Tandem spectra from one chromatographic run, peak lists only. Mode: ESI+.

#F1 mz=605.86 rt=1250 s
<mzs>339.75 362.12 369.39 371.87 425.73 437.02 439.73 482.98 493.30 514.00 549.51 577.00 595.04 596.00</mzs>
<intensities>0.096 0.061 0.296 0.078 0.393 0.147 0.107 0.098 0.850 0.112 0.398 0.085 1.000 0.207</intensities>

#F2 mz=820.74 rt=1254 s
<mzs>359.67 366.65 384.40 430.14 528.82 567.69 624.43 734.23 745.65 774.11 787.78 798.36 802.14 820.43</mzs>
<intensities>0.248 0.222 0.651 0.650 0.223 0.187 0.277 0.424 0.419 1.000 0.318 0.572 0.236 0.431</intensities>

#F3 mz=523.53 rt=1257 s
<mzs>230.38 299.41 313.12 329.78 351.06 365.16 384.71 396.95 406.48 410.76 411.75 493.82 504.89 523.24</mzs>
<intensities>0.189 0.213 0.197 0.204 0.325 0.318 0.242 0.396 0.252 1.000 0.464 0.280 0.308 0.240</intensities>

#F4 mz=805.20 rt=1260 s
<mzs>413.01 414.14 474.94 475.88 566.72 615.76 678.45 688.72 741.16 759.30 775.97 781.84</mzs>
<intensities>0.964 1.000 0.048 0.054 0.048 0.147 0.124 0.074 0.051 0.059 0.046 0.198</intensities>

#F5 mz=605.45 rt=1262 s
<mzs>278.73 364.61 369.91 384.45 425.71 436.85 446.98 478.41 493.02 493.80 514.01 549.35 595.08 595.96</mzs>
<intensities>0.112 0.121 0.266 0.246 0.575 0.124 0.122 0.272 0.306 0.146 0.142 0.506 1.000 0.216</intensities>

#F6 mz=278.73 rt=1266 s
<mzs>137.60 148.84 166.73 181.02 204.53 209.24 215.00 222.80 224.65 256.62 261.31 278.84</mzs>
<intensities>0.081 0.294 1.000 0.088 0.441 0.045 0.052 0.062 0.119 0.055 0.090 0.091</intensities>

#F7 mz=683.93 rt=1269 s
<mzs>206.94 284.81 325.10 327.36 342.35 354.87 358.43 372.40 386.71 428.83 444.02 445.12 581.82 668.81</mzs>
<intensities>0.074 0.110 0.160 0.098 0.086 0.092 0.805 0.354 0.075 1.000 0.078 0.073 0.057 0.074</intensities>

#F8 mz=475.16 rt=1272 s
<mzs>317.04 334.56 348.71 351.61 352.42 362.92 365.08 366.36 369.31 379.92 380.60 393.77 394.50 474.79</mzs>
<intensities>0.128 0.587 0.279 0.209 1.000 0.288 0.103 0.908 0.074 0.414 0.551 0.119 0.329 0.117</intensities>

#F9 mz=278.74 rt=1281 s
<mzs>112.30 148.20 149.18 166.79 201.49 204.53 249.49 259.74 278.96</mzs>
<intensities>0.164 0.091 1.000 0.307 0.052 0.448 0.110 0.070 0.368</intensities>

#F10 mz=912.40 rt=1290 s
<mzs>504.24 521.26 522.08 535.74 536.75 537.86 539.06 539.71 551.73 552.70 553.63 554.77 782.36 800.21</mzs>
<intensities>0.151 0.164 1.000 0.176 0.065 0.117 0.195 0.220 0.054 0.093 0.470 0.060 0.243 0.482</intensities>

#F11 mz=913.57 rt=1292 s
<mzs>520.73 522.09 523.22 535.79 536.72 539.22 540.71 553.05 553.78 554.71 782.35 783.25 800.20 801.13</mzs>
<intensities>0.087 1.000 0.265 0.141 0.085 0.241 0.097 0.353 0.272 0.183 0.163 0.202 0.747 0.416</intensities>

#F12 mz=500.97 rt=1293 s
<mzs>264.55 276.90 288.52 290.68 350.95 368.33 382.49 387.86 390.56 433.52 453.62 466.11 482.22 483.91</mzs>
<intensities>0.261 0.349 0.417 0.195 0.470 0.168 1.000 0.238 0.321 0.200 0.478 0.534 0.161 0.873</intensities>

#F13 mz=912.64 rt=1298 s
<mzs>504.38 521.63 522.27 523.22 535.76 538.89 539.67 552.85 553.72 717.24 782.19 783.24 800.25 801.16</mzs>
<intensities>0.150 0.485 0.759 0.201 0.272 0.230 0.299 0.245 1.000 0.087 0.262 0.091 0.661 0.114</intensities>

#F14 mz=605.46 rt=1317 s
<mzs>306.54 362.28 369.68 410.18 425.61 436.87 441.56 482.89 493.14 514.07 549.25 549.97 594.99 596.07</mzs>
<intensities>0.073 0.057 0.241 0.045 0.382 0.076 0.070 0.209 0.546 0.109 0.426 0.067 1.000 0.173</intensities>

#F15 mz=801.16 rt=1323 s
<mzs>503.40 521.73 523.32 561.84 572.64 688.81 783.04 801.46</mzs>
<intensities>0.320 0.354 0.757 0.385 0.161 0.182 1.000 0.149</intensities>

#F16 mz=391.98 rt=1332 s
<mzs>149.01 163.07 166.71 260.46 278.71</mzs>
<intensities>1.000 0.042 0.542 0.158 0.793</intensities>

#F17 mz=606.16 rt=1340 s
<mzs>217.17 250.84 362.67 369.85 380.68 425.46 426.17 482.35 483.56 493.20 513.42 549.30 595.08 596.04</mzs>
<intensities>0.073 0.081 0.102 0.150 0.065 0.258 0.184 0.113 0.090 0.808 0.070 0.967 1.000 0.296</intensities>

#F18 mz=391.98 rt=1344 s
<mzs>148.97 149.90 163.05 166.72 180.70 260.38 278.70</mzs>
<intensities>1.000 0.043 0.042 0.600 0.064 0.204 0.774</intensities>

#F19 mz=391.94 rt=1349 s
<mzs>149.00 166.77 180.71 260.43 278.72</mzs>
<intensities>1.000 0.491 0.047 0.218 0.699</intensities>

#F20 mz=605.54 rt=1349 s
<mzs>313.54 329.52 352.54 362.36 369.61 370.60 410.20 425.66 437.75 482.94 493.15 549.15 595.02 596.02</mzs>
<intensities>0.090 0.063 0.078 0.085 0.139 0.060 0.111 0.553 0.078 0.141 1.000 0.505 0.916 0.250</intensities>

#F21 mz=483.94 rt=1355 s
<mzs>146.92 258.54 272.54 356.73 358.77 366.46 402.43 453.09 455.14 464.87 466.15 467.02 468.32 484.13</mzs>
<intensities>0.261 0.190 0.120 0.214 0.349 0.239 0.496 0.763 0.543 0.186 1.000 0.484 0.154 0.327</intensities>

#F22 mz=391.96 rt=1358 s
<mzs>112.65 149.00 162.91 166.74 260.39 278.76</mzs>
<intensities>0.041 1.000 0.041 0.522 0.137 0.549</intensities>

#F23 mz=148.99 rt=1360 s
<mzs>58.57 84.73 106.62 108.28 113.73 115.52 116.64 121.19 129.64 130.73 134.59</mzs>
<intensities>0.192 0.064 0.322 0.144 0.173 0.261 1.000 0.056 0.215 0.040 0.385</intensities>

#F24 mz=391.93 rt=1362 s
<mzs>149.00 163.08 166.72 180.67 260.53 278.78</mzs>
<intensities>1.000 0.059 0.421 0.047 0.111 0.604</intensities>

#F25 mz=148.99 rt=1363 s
<mzs>115.90 116.55 130.04 134.48</mzs>
<intensities>0.123 1.000 0.056 0.114</intensities>

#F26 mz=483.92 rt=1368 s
<mzs>343.18 370.94 400.71 411.36 417.52 431.41 439.94 446.97 466.07</mzs>
<intensities>0.146 0.127 0.071 0.153 0.191 0.307 0.231 0.046 1.000</intensities>

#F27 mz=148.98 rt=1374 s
<mzs>72.95 92.49 102.78 106.96 116.56 121.03 130.06 134.58 148.65</mzs>
<intensities>0.114 0.335 0.461 0.056 1.000 0.084 0.048 0.330 0.056</intensities>

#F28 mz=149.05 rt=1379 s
<mzs>72.80 85.00 116.63 121.93 130.87 134.32</mzs>
<intensities>0.043 0.057 1.000 0.067 0.069 0.362</intensities>

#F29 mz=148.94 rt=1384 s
<mzs>101.87 107.05 115.85 116.66 121.14 129.96 134.37</mzs>
<intensities>0.107 0.205 0.308 1.000 0.188 0.313 0.565</intensities>

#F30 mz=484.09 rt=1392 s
<mzs>235.71 248.08 331.12 437.60 441.95 466.02 482.13 484.17</mzs>
<intensities>0.111 0.067 0.203 0.107 0.187 1.000 0.170 0.191</intensities>

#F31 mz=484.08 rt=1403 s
<mzs>234.31 272.02 292.95 349.88 351.85 352.54 386.72 402.39 425.83 448.24 466.12</mzs>
<intensities>0.064 0.047 0.046 0.120 0.055 0.054 0.056 0.107 0.455 0.125 1.000</intensities>

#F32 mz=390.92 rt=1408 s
<mzs>148.99 163.08 166.74 259.91 260.58 278.72</mzs>
<intensities>1.000 0.040 0.528 0.062 0.112 0.659</intensities>

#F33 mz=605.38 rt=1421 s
<mzs>278.81 306.54 313.58 369.80 385.04 410.08 425.57 482.82 493.03 493.70 496.77 549.21 595.00 596.10</mzs>
<intensities>0.071 0.090 0.064 0.132 0.085 0.117 0.280 0.135 0.375 0.089 0.071 0.663 1.000 0.077</intensities>

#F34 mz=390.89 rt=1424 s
<mzs>149.03 163.00 166.77 180.70 260.45 278.74</mzs>
<intensities>1.000 0.051 0.662 0.085 0.217 0.735</intensities>

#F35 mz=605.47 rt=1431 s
<mzs>313.62 362.17 369.86 418.41 425.64 464.35 478.35 482.94 493.07 493.68 514.12 549.31 594.98 596.15</mzs>
<intensities>0.084 0.145 0.094 0.071 0.386 0.077 0.105 0.151 0.679 0.126 0.069 0.791 1.000 0.081</intensities>

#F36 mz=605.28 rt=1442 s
<mzs>313.17 362.45 369.77 373.36 417.52 425.54 464.17 477.46 478.66 482.82 493.06 549.11 595.01 604.93</mzs>
<intensities>0.166 0.135 0.238 0.074 0.100 0.465 0.243 0.079 0.323 0.130 0.602 0.605 1.000 0.080</intensities>

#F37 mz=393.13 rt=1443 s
<mzs>149.04 150.01 151.01 163.15 166.66 167.85 168.76 180.55 260.28 261.49 277.97 278.73 279.74 280.68</mzs>
<intensities>1.000 0.767 0.108 0.085 0.467 0.235 0.073 0.044 0.124 0.184 0.046 0.318 0.744 0.173</intensities>

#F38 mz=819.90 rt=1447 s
<mzs>266.89 376.16 429.26 429.95 446.86 464.82 490.71 547.92 667.05 688.62 758.79 783.32 784.49 819.64</mzs>
<intensities>0.278 0.468 0.625 1.000 0.396 0.430 0.902 0.291 0.333 0.313 0.470 0.530 0.423 0.749</intensities>

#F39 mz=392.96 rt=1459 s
<mzs>149.01 150.00 163.02 166.69 167.80 168.81 181.71 260.54 261.36 278.77 279.71 280.68</mzs>
<intensities>1.000 0.481 0.051 0.438 0.300 0.049 0.084 0.076 0.152 0.514 0.548 0.068</intensities>

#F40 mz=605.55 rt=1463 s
<mzs>313.74 369.59 370.32 418.46 425.61 436.94 464.05 478.56 482.75 493.19 513.83 549.34 595.00 596.02</mzs>
<intensities>0.231 0.121 0.108 0.066 0.331 0.065 0.081 0.116 0.094 0.537 0.072 0.820 1.000 0.270</intensities>

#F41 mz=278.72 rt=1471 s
<mzs>112.95 148.95 156.31 162.97 166.66 203.08 231.96 234.59 279.09</mzs>
<intensities>0.203 1.000 0.077 0.213 0.846 0.313 0.066 0.145 0.056</intensities>

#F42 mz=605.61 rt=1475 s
<mzs>306.80 313.79 362.57 369.57 418.62 425.19 425.97 478.37 482.22 482.85 493.24 549.37 595.05 596.14</mzs>
<intensities>0.123 0.077 0.113 0.125 0.130 0.137 0.416 0.091 0.080 0.185 0.995 0.796 1.000 0.189</intensities>

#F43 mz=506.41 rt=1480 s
<mzs>270.64 370.07 372.51 379.76 395.04 400.45 404.70 459.61 464.12 465.32 487.95 489.05 490.00 491.64</mzs>
<intensities>0.177 1.000 0.364 0.171 0.460 0.412 0.237 0.487 0.159 0.570 0.637 0.340 0.397 0.274</intensities>

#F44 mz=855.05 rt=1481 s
<mzs>334.74 481.83 482.46 494.79 496.74 509.46 521.22 590.41 595.07 707.22 727.69 737.30 787.12 801.85</mzs>
<intensities>0.102 0.127 0.070 0.050 0.092 0.050 0.048 0.077 0.108 1.000 0.066 0.074 0.091 0.050</intensities>

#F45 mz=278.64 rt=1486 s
<mzs>148.82 166.64 250.54 259.72 261.08</mzs>
<intensities>0.225 1.000 0.105 0.073 0.075</intensities>

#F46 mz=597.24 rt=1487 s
<mzs>298.08 354.65 361.66 368.50 386.60 417.70 432.96 458.05 466.91 485.03 502.96 541.26 561.19 579.04</mzs>
<intensities>0.345 0.255 1.000 0.289 0.260 0.807 0.361 0.250 0.349 0.394 0.577 0.523 0.281 0.989</intensities>

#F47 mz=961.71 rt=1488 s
<mzs>475.80 544.39 570.60 571.32 600.59 613.36 631.49 635.61 765.83 825.05 880.69 943.63 944.27 961.43</mzs>
<intensities>0.346 0.259 0.550 0.338 0.584 0.410 0.248 0.421 0.344 0.280 0.255 0.291 0.596 1.000</intensities>

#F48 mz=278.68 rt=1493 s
<mzs>149.02 163.27 166.70 174.64 191.10 204.13 232.07 232.69 249.35 260.56 270.13</mzs>
<intensities>0.526 0.109 1.000 0.111 0.304 0.114 0.152 0.130 0.110 0.053 0.265</intensities>

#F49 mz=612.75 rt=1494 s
<mzs>267.88 280.87 284.49 313.18 338.21 354.56 356.70 372.56 386.44 413.18 416.83 424.66 484.07 561.93</mzs>
<intensities>0.220 0.158 0.557 0.209 0.139 0.463 0.893 0.361 0.334 0.447 0.833 1.000 0.087 0.209</intensities>

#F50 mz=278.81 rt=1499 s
<mzs>148.92 163.14 166.68 174.44 204.84 205.80 260.94 264.83 266.75 278.95</mzs>
<intensities>0.977 0.090 1.000 0.250 0.082 0.168 0.252 0.385 0.049 0.060</intensities>

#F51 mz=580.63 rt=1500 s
<mzs>188.22 238.83 340.80 369.60 386.19 414.51 449.30 480.65 481.52 506.57 520.21 526.29 544.52 551.06</mzs>
<intensities>0.187 0.173 0.459 0.182 0.286 0.224 0.287 0.264 0.474 1.000 0.479 0.281 0.181 0.401</intensities>

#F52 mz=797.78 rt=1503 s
<mzs>348.32 372.81 387.12 601.65 646.93 664.89 666.01 680.01 685.26 702.66 716.24 725.92 729.16 761.43</mzs>
<intensities>0.208 0.230 0.166 0.250 0.248 0.606 0.094 0.161 0.380 0.185 1.000 0.774 0.205 0.456</intensities>

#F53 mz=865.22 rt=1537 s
<mzs>317.06 334.71 348.68 352.25 366.28 380.42 474.99 487.88 491.85 492.70 504.74 505.57 506.41 804.29</mzs>
<intensities>0.065 0.187 0.133 0.154 0.140 0.125 0.851 0.085 0.248 0.077 0.124 0.305 1.000 0.062</intensities>

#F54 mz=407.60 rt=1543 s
<mzs>128.94 149.32 166.53 183.05 260.45 278.64 324.63 325.47 349.69 350.52 363.20 388.86 392.66 400.37</mzs>
<intensities>0.145 0.443 0.234 0.242 0.579 0.708 0.143 0.185 0.366 0.168 0.152 1.000 0.231 0.074</intensities>

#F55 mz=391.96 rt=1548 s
<mzs>112.59 149.01 162.90 166.78 180.72 260.54 278.75</mzs>
<intensities>0.049 1.000 0.041 0.497 0.047 0.159 0.630</intensities>

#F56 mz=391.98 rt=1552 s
<mzs>148.98 166.74 260.49 278.72</mzs>
<intensities>1.000 0.520 0.180 0.676</intensities>

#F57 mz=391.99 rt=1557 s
<mzs>148.99 165.89 166.79 180.70 260.54 278.74</mzs>
<intensities>1.000 0.054 0.550 0.061 0.126 0.631</intensities>

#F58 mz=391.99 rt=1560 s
<mzs>112.57 148.97 166.74 180.81 260.49 278.71</mzs>
<intensities>0.045 1.000 0.573 0.042 0.198 0.763</intensities>

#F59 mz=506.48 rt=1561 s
<mzs>272.03 294.38 350.52 364.87 393.80 398.22 407.98 423.93 425.72 427.72 472.78 480.47 488.34 506.55</mzs>
<intensities>0.449 0.644 0.346 0.624 1.000 0.594 0.702 0.711 0.562 0.758 0.579 0.408 0.544 0.353</intensities>

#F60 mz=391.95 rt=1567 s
<mzs>112.58 148.98 166.77 180.74 260.40 278.74</mzs>
<intensities>0.046 1.000 0.484 0.050 0.152 0.659</intensities>

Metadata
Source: Pseudomonas aeruginosa
Mass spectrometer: LCQ Advantage
Treatment: taurolithocholic acid (TLCA)
Strain: PA14
Project: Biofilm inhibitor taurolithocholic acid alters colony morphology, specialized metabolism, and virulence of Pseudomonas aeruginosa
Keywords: Bile acids, biofilms, taurolithocholic acid
